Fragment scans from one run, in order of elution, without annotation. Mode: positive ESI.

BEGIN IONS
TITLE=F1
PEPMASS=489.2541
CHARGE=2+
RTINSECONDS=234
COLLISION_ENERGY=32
70.0652 42
74.0601 58
84.0446 34
84.0810 18
86.0965 19
102.0550 62
112.0872 31
115.0867 23
116.0708 26
129.0666 46
129.1019 52
147.0767 68
166.1133 23
175.0704 28
175.1181 36
203.1021 24
222.6557 45
230.6352 18
258.1068 19
260.1973 20
287.1770 33
423.7067 27
432.7121 256
433.2132 81
480.2502 22
489.2544 999
556.3199 17
685.3621 18
END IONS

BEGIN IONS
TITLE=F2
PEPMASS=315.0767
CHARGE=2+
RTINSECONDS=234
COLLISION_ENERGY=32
60.0448 35
97.0286 200
135.0299 32
152.0569 999
153.0613 51
301.0609 31
305.6784 22
427.7295 33
END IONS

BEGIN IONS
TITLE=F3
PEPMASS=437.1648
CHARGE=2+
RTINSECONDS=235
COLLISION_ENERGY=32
70.0653 542
84.0444 155
84.0809 275
86.0966 278
101.0711 112
110.0715 999
111.0739 98
116.0699 80
129.1020 330
156.0761 109
157.1333 177
166.0614 139
178.1333 86
181.0629 79
185.0916 77
187.1069 237
223.1556 88
227.0658 111
234.1250 128
251.1512 531
260.1234 198
266.1624 85
355.1291 99
375.2090 230
375.5479 101
390.8951 103
493.7776 111
562.3083 95
END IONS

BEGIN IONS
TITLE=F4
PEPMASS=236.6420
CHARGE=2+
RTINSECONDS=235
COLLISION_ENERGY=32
56.0498 442
58.0653 53
74.0602 53
84.0445 701
84.0809 309
86.0965 188
102.0546 33
129.1023 999
130.1063 49
132.1018 34
139.0865 28
147.1136 39
155.0816 41
167.0819 45
185.0913 58
195.1134 31
206.1151 49
207.0688 29
222.1238 81
223.0618 27
223.1091 31
240.1341 377
241.1340 35
243.1704 30
258.1445 82
260.1968 103
371.2277 122
389.2360 53
END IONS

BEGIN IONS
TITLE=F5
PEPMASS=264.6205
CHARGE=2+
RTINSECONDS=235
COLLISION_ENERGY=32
84.0809 99
86.0964 163
132.1031 26
177.0614 33
186.0668 32
197.0253 31
203.0963 21
207.9924 29
214.0964 75
214.5920 20
223.1033 23
225.0897 26
226.0024 106
233.6027 91
234.0948 137
234.5958 25
242.0460 30
242.6077 999
243.1092 186
243.1700 22
244.0128 44
251.6133 69
260.1973 65
283.0334 25
296.0937 21
298.1458 21
353.1168 24
371.1266 25
END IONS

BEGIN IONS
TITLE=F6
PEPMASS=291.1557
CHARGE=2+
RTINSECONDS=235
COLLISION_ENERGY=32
60.0447 395
69.0450 264
70.0652 478
86.0965 235
99.0552 406
110.0713 849
117.0660 626
145.0604 417
166.0615 346
173.1285 242
176.0659 475
178.1344 82
187.1078 999
218.8684 136
223.1546 150
234.1234 302
235.1213 115
250.5935 80
251.1499 950
252.1535 98
253.6403 78
262.6443 348
282.1481 223
288.1483 90
306.1550 125
320.1716 82
324.1681 242
437.2486 250
END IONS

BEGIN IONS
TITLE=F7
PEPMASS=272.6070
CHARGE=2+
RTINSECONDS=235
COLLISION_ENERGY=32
57.0214 105
84.0446 88
84.0808 424
86.0964 999
132.1024 256
159.0278 129
171.0486 79
213.0778 112
218.5851 203
232.5809 113
233.0770 115
240.0071 87
241.0851 97
241.5887 445
242.0848 156
250.0938 130
250.5938 957
251.0957 238
258.8979 137
266.0582 158
284.0705 204
294.0536 260
312.0643 547
313.0652 96
323.0791 111
351.0732 282
369.0868 197
443.1573 90
END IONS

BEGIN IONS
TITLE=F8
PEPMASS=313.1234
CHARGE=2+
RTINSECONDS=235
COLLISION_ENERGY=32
70.0653 422
84.0445 195
88.0395 112
91.0545 118
100.0217 358
101.0711 183
110.0715 949
130.0500 323
146.0270 404
147.0766 374
156.0483 539
164.1070 109
181.1074 142
192.0778 119
197.0744 245
203.0887 154
209.1034 407
225.0707 107
226.6166 296
243.0800 83
281.0507 139
281.6071 146
284.1353 170
290.1208 999
290.6213 241
299.0616 600
355.1725 278
452.2265 89
END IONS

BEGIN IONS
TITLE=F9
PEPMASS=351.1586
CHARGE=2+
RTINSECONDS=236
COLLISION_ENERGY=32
70.0653 842
72.0805 303
82.5469 126
83.1278 135
84.0443 285
84.0801 325
86.0968 144
88.0391 180
100.9361 130
102.0550 218
104.8653 124
110.0712 999
129.1020 150
136.0760 393
149.7750 144
166.0976 157
187.1088 730
235.1163 141
333.6329 155
336.9279 182
409.2056 179
487.2123 318
513.4509 135
END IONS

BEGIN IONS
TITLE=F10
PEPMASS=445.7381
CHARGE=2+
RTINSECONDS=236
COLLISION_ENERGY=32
70.0652 90
84.0440 96
84.0804 81
86.0962 68
88.0392 59
98.0598 37
101.0713 30
102.0543 54
110.0711 104
112.0873 36
115.0865 45
116.0703 97
129.1023 148
136.0759 77
143.0817 48
159.0761 61
166.1142 39
175.1181 35
189.0870 34
222.6559 65
260.1987 39
287.1736 67
389.1977 229
389.6981 75
445.7384 999
477.5453 31
510.2141 32
618.5388 30
END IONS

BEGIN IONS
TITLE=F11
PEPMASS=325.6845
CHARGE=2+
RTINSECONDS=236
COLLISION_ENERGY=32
60.0447 221
70.0653 999
71.0683 35
74.0601 42
84.0443 55
84.0812 46
86.0964 104
102.0550 78
110.0716 568
116.0706 35
129.0661 56
129.1026 66
147.0763 64
150.0657 52
152.1441 56
187.1081 336
240.1349 55
287.1786 39
325.6838 175
345.6778 48
367.2104 102
389.2011 86
395.2035 106
402.2238 159
427.7268 66
445.7405 201
464.2614 55
581.3073 39
END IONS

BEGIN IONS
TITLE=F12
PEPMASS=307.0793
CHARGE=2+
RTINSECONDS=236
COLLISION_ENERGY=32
58.7744 129
73.8617 122
86.0972 171
97.0280 217
136.0610 410
152.0568 436
172.6220 132
176.0435 999
261.1595 815
292.9229 152
END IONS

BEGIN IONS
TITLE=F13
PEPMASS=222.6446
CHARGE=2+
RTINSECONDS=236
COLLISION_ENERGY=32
207.0325 155
209.0119 49
225.0430 999
227.0218 82
END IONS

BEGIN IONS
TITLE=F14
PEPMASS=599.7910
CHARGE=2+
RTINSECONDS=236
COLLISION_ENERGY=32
84.0804 73
110.0715 999
120.0807 170
129.1022 133
156.0761 68
195.0864 105
235.1199 80
245.1282 59
305.1375 55
319.1432 157
364.1803 52
373.1978 77
382.1896 53
387.1929 159
387.6924 67
396.2033 60
468.7343 61
469.2242 62
477.7314 777
478.2322 313
509.2527 66
526.2559 86
590.7859 107
591.2828 92
599.7919 849
636.3290 99
817.3944 81
954.4521 61
END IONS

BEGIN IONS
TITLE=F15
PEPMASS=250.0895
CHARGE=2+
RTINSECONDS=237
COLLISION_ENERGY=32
57.0209 301
70.0650 469
73.0391 207
84.0808 277
86.0964 999
87.0991 378
88.0386 213
116.0701 319
132.1012 606
133.1044 586
134.1067 313
135.1100 317
186.0901 334
202.1241 282
204.0999 677
204.1330 550
206.9786 203
210.8592 210
215.1000 485
222.0425 240
232.0656 462
235.9468 216
235.9964 229
266.0583 203
284.0682 380
294.0540 296
312.0642 756
382.7061 219
END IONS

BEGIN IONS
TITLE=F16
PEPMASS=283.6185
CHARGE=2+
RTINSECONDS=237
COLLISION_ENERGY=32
84.0805 35
86.0958 29
110.0703 26
116.0697 29
170.0411 61
193.0723 999
194.0758 88
205.0708 75
206.0783 73
213.5861 52
217.0729 41
219.0879 31
222.5892 51
229.0713 41
235.0852 27
236.5851 25
245.5912 60
247.0830 203
265.0496 36
265.0962 265
266.1069 51
267.0045 39
267.6044 51
268.9210 30
268.9785 76
286.0129 97
301.0608 269
302.0569 54
END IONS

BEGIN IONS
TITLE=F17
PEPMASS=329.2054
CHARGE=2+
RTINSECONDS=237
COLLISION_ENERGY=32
60.0446 93
70.0288 27
70.0653 86
84.0436 29
84.0811 321
85.0840 25
86.0960 66
98.9843 69
110.0716 43
115.0868 44
116.0705 186
129.1022 999
130.1057 52
171.1119 39
194.8446 25
197.1032 185
214.1284 119
216.1338 33
229.1543 29
277.1752 73
285.6917 83
310.1844 45
320.6969 31
327.2128 40
329.2087 602
345.2261 41
442.2776 675
443.2794 122
END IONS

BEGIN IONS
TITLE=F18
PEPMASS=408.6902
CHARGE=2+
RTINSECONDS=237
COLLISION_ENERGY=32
70.0652 488
84.0443 327
84.0808 740
86.0960 453
88.0388 233
110.0715 999
110.2675 120
129.1024 708
173.1290 187
183.1116 129
201.1250 300
271.0978 190
328.1174 134
390.2008 146
408.6962 307
END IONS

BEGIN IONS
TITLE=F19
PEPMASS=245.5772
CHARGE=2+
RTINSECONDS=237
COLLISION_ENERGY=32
56.0499 245
74.0604 658
84.0443 546
84.0810 367
86.0963 257
109.5817 118
129.1024 999
144.9387 112
240.1351 537
260.1967 222
371.2276 175
389.2357 153
433.7667 120
END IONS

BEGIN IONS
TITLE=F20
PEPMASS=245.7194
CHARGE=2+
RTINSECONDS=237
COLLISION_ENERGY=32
56.0497 365
61.3355 93
63.1560 116
64.8674 92
74.0601 710
84.0443 454
84.0807 339
84.8719 96
86.0961 206
129.1019 999
240.1344 546
240.2165 112
277.6592 108
371.2325 119
END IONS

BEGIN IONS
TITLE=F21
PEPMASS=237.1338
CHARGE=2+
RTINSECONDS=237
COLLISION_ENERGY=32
56.0498 378
73.0467 83
80.2348 63
84.0444 720
84.0810 354
86.0961 223
129.1024 999
174.9534 73
204.9618 145
207.0689 364
223.0640 471
240.1354 468
258.1447 85
260.1958 107
371.2322 200
END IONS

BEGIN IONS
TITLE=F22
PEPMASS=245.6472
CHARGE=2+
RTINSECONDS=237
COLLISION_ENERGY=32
56.0498 237
56.5330 113
74.0603 701
84.0448 497
84.0811 330
99.7083 135
122.2003 144
129.1025 999
166.5283 148
240.1353 483
371.2264 228
END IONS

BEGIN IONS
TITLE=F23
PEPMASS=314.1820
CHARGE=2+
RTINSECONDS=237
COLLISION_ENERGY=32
63.8139 74
70.0656 195
84.0445 151
86.0962 149
110.0716 229
116.0700 331
149.0251 65
221.1616 80
248.6358 159
257.6390 121
282.0516 188
284.0342 87
290.6215 106
300.0617 999
301.0592 101
305.1746 439
305.6800 170
343.3676 80
END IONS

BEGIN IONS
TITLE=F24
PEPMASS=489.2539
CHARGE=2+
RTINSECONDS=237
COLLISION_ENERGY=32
72.0809 668
84.0447 251
84.0809 185
101.0708 117
102.0553 160
106.0500 556
110.0715 86
129.1024 366
147.0770 69
187.1081 204
205.1174 63
222.1237 60
226.1208 58
227.0652 63
239.1504 108
240.1348 137
284.0880 69
337.1504 101
355.1612 387
383.1581 125
413.2043 123
432.7101 201
433.2084 58
448.2384 62
489.2535 999
511.2156 77
754.3376 128
853.4049 63
END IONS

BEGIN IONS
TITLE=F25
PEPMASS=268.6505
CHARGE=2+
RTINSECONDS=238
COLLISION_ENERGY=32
70.0651 68
84.0443 91
86.0965 982
110.0713 508
112.0859 99
132.1021 231
154.0597 45
156.0267 154
180.0905 30
180.5932 43
189.1059 629
189.6071 75
203.1030 309
203.6047 56
209.0922 66
225.1352 38
240.1450 124
251.1137 39
252.1450 37
259.6437 33
268.6506 999
286.1548 39
360.1751 39
377.2032 61
388.1717 58
405.1987 306
406.1979 49
423.2112 42
END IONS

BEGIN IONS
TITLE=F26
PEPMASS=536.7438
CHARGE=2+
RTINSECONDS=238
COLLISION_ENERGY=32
84.0807 68
110.0713 936
112.0869 88
115.0864 46
129.1017 85
156.0765 82
175.1203 46
240.1459 69
253.0926 116
268.1401 240
269.1593 65
286.1474 131
357.6690 67
368.1176 81
421.7161 225
422.2158 88
423.2083 87
462.2449 92
472.7007 86
479.2355 57
483.1464 65
519.2634 77
527.7394 139
528.2314 93
536.7438 999
577.2676 77
590.3395 111
705.3690 112
END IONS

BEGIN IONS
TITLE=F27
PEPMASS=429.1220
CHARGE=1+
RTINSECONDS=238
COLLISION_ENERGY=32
217.0501 7
235.0600 10
393.1011 22
411.1118 55
429.1220 999
END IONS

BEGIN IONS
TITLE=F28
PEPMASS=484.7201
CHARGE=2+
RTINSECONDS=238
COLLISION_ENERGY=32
70.0652 876
84.0448 74
84.0812 94
86.0966 75
91.0542 75
110.0715 164
119.0496 77
129.1025 129
136.0758 999
137.0803 55
147.0446 99
148.0605 67
157.0996 67
185.0930 69
233.1283 148
261.1244 104
394.1802 56
403.1883 819
403.6884 248
427.6818 68
475.7183 96
484.7214 656
621.2839 92
690.3166 51
708.3160 498
709.3036 129
805.3699 204
806.3787 56
END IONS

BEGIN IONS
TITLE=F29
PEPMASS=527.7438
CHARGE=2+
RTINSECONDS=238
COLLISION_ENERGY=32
84.0448 122
84.0811 70
86.0964 398
101.0710 92
110.0714 719
129.1027 56
156.0783 49
157.0973 123
183.1493 93
185.0935 105
216.1001 91
225.0997 96
240.0972 54
243.1061 178
249.0989 76
267.1057 50
418.6765 48
462.1946 87
462.6903 54
471.2016 807
471.7043 297
475.2210 73
518.7375 131
519.2461 68
527.7446 999
629.2534 48
844.3326 152
941.4086 76
END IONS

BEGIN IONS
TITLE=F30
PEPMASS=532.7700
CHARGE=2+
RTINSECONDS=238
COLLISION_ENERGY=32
74.0599 34
84.0444 62
86.0963 45
101.0711 90
102.0545 66
105.0657 30
110.0716 84
129.0660 43
129.1021 61
133.0613 32
142.1232 31
147.0769 82
157.0985 36
175.0714 42
187.1441 384
188.1470 30
215.1384 53
216.0990 36
461.5483 251
461.8805 155
476.2282 211
476.7275 79
532.7711 999
625.7894 37
643.2939 34
683.2954 42
691.8176 173
692.3140 72
END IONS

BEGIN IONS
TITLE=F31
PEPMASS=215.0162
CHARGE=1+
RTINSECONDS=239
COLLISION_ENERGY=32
72.0806 27
84.0807 82
84.9595 38
85.9207 25
86.0961 30
116.0699 35
127.1223 40
129.1394 27
136.9308 24
148.1188 24
154.9404 70
158.9278 24
168.9246 47
169.0601 25
172.9529 33
182.9412 37
184.9134 47
186.9934 31
187.1453 39
196.9207 42
197.0074 33
197.0450 43
200.9486 37
202.9248 39
215.0160 999
END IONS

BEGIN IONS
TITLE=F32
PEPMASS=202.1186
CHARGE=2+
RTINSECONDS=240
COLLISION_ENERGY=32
60.0558 58
70.0289 861
70.0653 261
74.0236 364
86.0965 655
87.0999 31
88.0390 37
112.0869 212
113.5685 31
114.1031 42
115.0867 134
130.0973 35
132.1024 197
157.1034 93
160.0142 31
175.1189 235
184.1074 35
188.9998 71
199.1190 235
212.1043 46
229.1563 55
244.1417 45
255.1093 46
271.1750 144
272.1310 116
288.1291 37
288.2029 999
289.2059 148
END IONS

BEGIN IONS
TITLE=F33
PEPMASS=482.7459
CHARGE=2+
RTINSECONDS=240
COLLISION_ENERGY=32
70.0285 25
70.0651 106
84.0441 49
84.0808 305
86.0965 78
101.0709 26
110.0714 207
129.1022 186
130.0862 95
136.0759 59
139.0868 26
143.1175 39
147.1134 84
167.0825 38
173.1289 62
238.1187 45
266.1237 22
270.1460 38
347.1819 32
382.6887 65
383.1859 25
474.2270 24
482.7464 999
527.2603 25
575.2940 23
592.3218 25
703.3478 27
818.3688 45
END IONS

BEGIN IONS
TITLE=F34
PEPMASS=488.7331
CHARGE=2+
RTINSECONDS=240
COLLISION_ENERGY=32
70.0652 225
72.0810 476
84.0443 283
84.0801 96
86.0957 100
88.0395 116
89.9352 92
101.0710 126
102.0551 176
106.0497 352
110.0705 176
116.0696 92
129.0663 219
129.1028 318
147.0767 248
171.2709 82
175.0705 85
175.1181 85
187.1074 98
222.1208 77
222.6570 91
287.1715 96
355.1590 202
355.2520 78
409.6995 79
423.7042 82
432.7119 999
924.2249 98
END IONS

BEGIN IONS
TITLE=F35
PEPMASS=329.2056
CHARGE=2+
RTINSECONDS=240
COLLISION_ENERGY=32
59.0299 35
60.0449 93
70.0654 120
74.0608 118
76.7061 37
84.0448 147
84.0811 348
86.0966 94
98.9846 132
110.0720 230
111.4487 43
115.0878 55
116.0715 198
129.1023 999
130.1065 53
156.0776 146
171.1135 53
197.1031 210
214.1302 132
216.1349 77
277.1781 101
285.6902 74
286.1952 40
315.8885 57
329.2062 736
345.2216 59
442.2802 686
443.2834 103
END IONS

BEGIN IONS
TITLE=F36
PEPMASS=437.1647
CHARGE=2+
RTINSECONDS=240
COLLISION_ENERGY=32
70.0652 999
76.0395 198
84.0445 389
84.0808 107
88.0391 127
101.0711 284
129.0666 108
129.1028 117
145.0606 93
157.0971 138
163.0709 232
169.0618 70
181.0597 208
185.0917 193
199.0718 143
203.0664 65
209.0548 69
227.0657 335
238.0858 79
242.1138 112
244.0903 136
260.1285 311
284.0890 82
329.1454 66
347.1522 79
355.1259 241
412.1464 85
614.2064 71
END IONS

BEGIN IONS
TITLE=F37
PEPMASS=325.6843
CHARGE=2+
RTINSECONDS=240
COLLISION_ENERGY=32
66.7238 37
67.5838 42
70.0652 999
86.0963 62
110.0714 665
122.0728 53
136.0622 58
150.0673 48
179.4362 46
187.1082 262
297.4977 42
325.6835 219
366.1760 55
367.2108 101
395.2080 116
END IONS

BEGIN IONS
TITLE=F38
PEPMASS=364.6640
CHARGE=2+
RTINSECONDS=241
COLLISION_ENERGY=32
74.0599 147
84.0444 701
84.0811 53
86.0964 239
88.0392 218
101.0708 195
102.0546 215
110.0715 776
130.0500 999
147.0766 545
156.0770 100
170.0449 54
248.1270 58
251.1494 78
253.0940 125
268.6237 68
277.6306 76
291.1399 51
291.6316 44
308.1021 58
347.1476 110
350.1067 214
356.1575 45
368.1201 498
369.1239 56
481.2050 149
564.2422 169
582.2527 150
END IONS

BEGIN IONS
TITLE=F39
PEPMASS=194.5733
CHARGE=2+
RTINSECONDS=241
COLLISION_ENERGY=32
84.9598 99
86.0966 46
103.9391 52
120.0445 999
125.0710 49
134.9588 39
135.0438 51
147.9650 84
153.0658 21
165.9763 24
END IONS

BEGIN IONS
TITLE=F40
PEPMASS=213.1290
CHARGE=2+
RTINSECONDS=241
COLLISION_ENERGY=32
72.0808 32
84.0442 42
86.0962 27
88.0754 39
102.0551 29
110.0717 57
111.0555 21
167.0817 27
169.0698 21
170.0803 215
183.9119 78
185.1033 999
198.9855 66
201.9226 27
END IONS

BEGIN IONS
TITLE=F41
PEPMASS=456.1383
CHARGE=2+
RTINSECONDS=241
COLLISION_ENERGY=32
70.0282 39
70.0650 89
84.0446 185
84.0809 153
86.0960 76
88.0388 117
101.0704 105
110.0713 154
129.0664 52
129.1021 207
130.0653 75
133.0620 163
156.0772 40
159.0941 138
163.0719 49
170.0585 37
227.0667 74
244.0916 100
334.5994 68
343.1055 83
361.1024 45
384.1101 37
418.6241 37
427.6236 98
447.1311 89
447.6273 67
456.1365 999
468.2415 43
END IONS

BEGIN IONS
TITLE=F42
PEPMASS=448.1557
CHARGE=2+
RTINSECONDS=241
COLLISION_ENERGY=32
70.0652 757
72.0809 999
76.0394 282
84.0445 651
84.0810 436
88.0392 167
101.0710 338
102.0554 140
110.0722 514
129.1030 305
136.0766 221
159.0769 328
181.0623 126
185.0538 319
187.0755 122
199.0703 209
227.0691 313
253.0887 121
282.1044 168
302.8044 124
344.6112 135
355.1235 210
369.1392 442
526.5773 187
541.1837 411
549.1576 140
564.9177 149
636.1832 128
END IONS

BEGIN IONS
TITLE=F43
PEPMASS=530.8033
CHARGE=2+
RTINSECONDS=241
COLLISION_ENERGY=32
84.0444 32
84.0807 321
86.0964 34
129.1022 999
130.0498 65
130.1056 44
140.0706 52
147.0764 90
168.0654 27
171.1123 27
185.1646 33
186.1237 175
197.1648 29
203.1025 104
217.0815 29
231.0975 54
234.1083 83
240.1340 49
257.1606 49
359.1917 30
415.7579 70
419.2246 51
472.2750 65
490.2619 81
530.8036 363
571.3422 28
589.3308 72
702.4155 41
END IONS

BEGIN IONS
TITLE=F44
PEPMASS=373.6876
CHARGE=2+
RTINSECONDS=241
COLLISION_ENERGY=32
55.0546 76
72.0809 999
74.0601 192
84.0443 318
84.0808 455
86.0966 240
101.0711 88
102.0554 73
129.1022 677
130.0502 134
130.1051 95
147.0771 121
171.1155 73
186.1246 230
187.1094 75
215.1010 73
219.5859 135
234.1158 85
241.6008 162
250.6030 152
251.6052 89
268.0579 74
333.1588 135
346.4878 117
352.1670 95
358.1734 529
358.5068 100
532.2722 145
END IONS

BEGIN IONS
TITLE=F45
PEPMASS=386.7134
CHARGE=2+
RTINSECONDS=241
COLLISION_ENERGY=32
60.0446 154
70.0647 195
72.0805 257
74.0602 115
84.0444 603
84.0803 488
86.0959 426
88.0388 128
106.0494 143
110.0717 640
129.1023 999
130.0477 155
168.8795 101
186.8554 105
205.5479 119
226.1161 107
240.1326 149
253.0928 115
306.1754 104
334.1913 152
348.8154 107
386.7169 484
443.2936 103
766.2236 116
END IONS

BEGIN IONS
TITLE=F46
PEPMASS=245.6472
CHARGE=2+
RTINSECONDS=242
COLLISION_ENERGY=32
56.0499 85
60.0447 68
74.0600 183
84.0446 209
84.0808 286
86.0965 63
101.0707 72
104.1066 57
113.0347 71
129.0663 64
129.1023 999
130.0500 105
147.0767 139
169.0944 53
171.1131 46
183.9125 135
186.1236 435
213.9592 54
217.0827 126
217.9538 70
234.1082 385
240.1351 135
255.1467 76
273.1573 100
362.2027 90
371.2281 54
419.2248 444
420.2262 71
END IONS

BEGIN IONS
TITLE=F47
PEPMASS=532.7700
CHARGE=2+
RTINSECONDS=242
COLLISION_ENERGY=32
84.0444 37
84.0808 349
85.0844 76
86.0966 42
129.1023 999
130.0502 66
130.1058 326
131.1075 60
140.0707 45
147.0765 95
186.1243 146
187.1293 55
203.1027 86
204.1057 42
231.0983 40
234.1077 76
240.1351 47
257.1609 47
416.7638 50
417.2634 103
473.2819 55
474.2863 47
490.2653 44
491.2656 67
492.2685 56
590.3348 53
591.3323 66
592.3380 44
END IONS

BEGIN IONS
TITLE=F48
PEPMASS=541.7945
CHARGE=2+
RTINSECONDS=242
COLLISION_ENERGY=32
84.0443 39
84.0807 120
101.0711 25
110.0712 21
129.1023 281
130.0502 39
140.0705 48
147.0770 36
168.0657 28
203.1026 90
231.0982 35
240.1340 29
378.2140 20
426.7510 54
472.2762 27
491.2916 42
512.2457 44
532.7819 22
533.2887 28
541.7946 999
596.3423 21
611.3111 88
612.3220 23
619.3828 27
724.3994 118
725.4050 33
852.4944 69
853.4953 26
END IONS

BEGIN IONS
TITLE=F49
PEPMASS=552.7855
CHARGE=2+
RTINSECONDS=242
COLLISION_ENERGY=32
84.0444 75
84.0808 40
101.0711 29
102.0552 20
129.0679 23
129.1022 67
130.0499 97
147.0765 144
199.0720 25
217.0816 52
234.1079 147
239.1497 26
240.1329 27
337.1499 25
355.1614 75
383.1550 26
488.7578 32
511.2187 19
530.7681 46
544.2712 47
544.7755 18
552.7847 999
852.4869 20
853.4200 34
871.4247 18
954.5234 20
1082.5746 55
1083.5703 27
END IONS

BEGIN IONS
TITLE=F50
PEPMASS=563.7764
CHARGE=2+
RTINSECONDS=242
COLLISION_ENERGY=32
140.9306 9
191.0401 65
448.7281 35
449.2309 9
508.3242 14
513.2643 9
526.7598 25
527.2675 11
532.7606 10
533.2583 7
541.7637 62
542.2640 31
548.7728 73
549.2742 33
554.7708 32
555.2600 17
563.7761 999
641.3345 10
648.4180 8
716.3771 12
844.4638 14
845.4518 8
874.4780 13
1030.4976 7
1060.5233 10
1074.5551 15
1104.5648 27
1105.5531 13
END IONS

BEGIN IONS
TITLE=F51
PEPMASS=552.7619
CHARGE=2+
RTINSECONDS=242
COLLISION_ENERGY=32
84.0444 420
84.0809 203
101.0714 197
102.0550 182
129.0661 134
129.1023 403
130.0503 590
147.0766 988
199.0715 192
217.0821 317
234.1085 999
239.1478 159
240.1350 118
337.1461 149
355.1621 557
383.1586 157
488.7488 169
511.2176 117
530.7738 261
543.7565 120
544.2733 316
576.3022 138
852.4864 138
853.4141 245
954.5186 158
1038.5419 116
1082.5795 461
1083.5641 169
END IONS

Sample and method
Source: Homo sapiens
Instrument: Thermo Q Exactive HF-X Orbitrap
Birth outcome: Live birth
Clinical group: normal semen quality
Material: seminal plasma
Sample: seminal quality: NSQ
Title: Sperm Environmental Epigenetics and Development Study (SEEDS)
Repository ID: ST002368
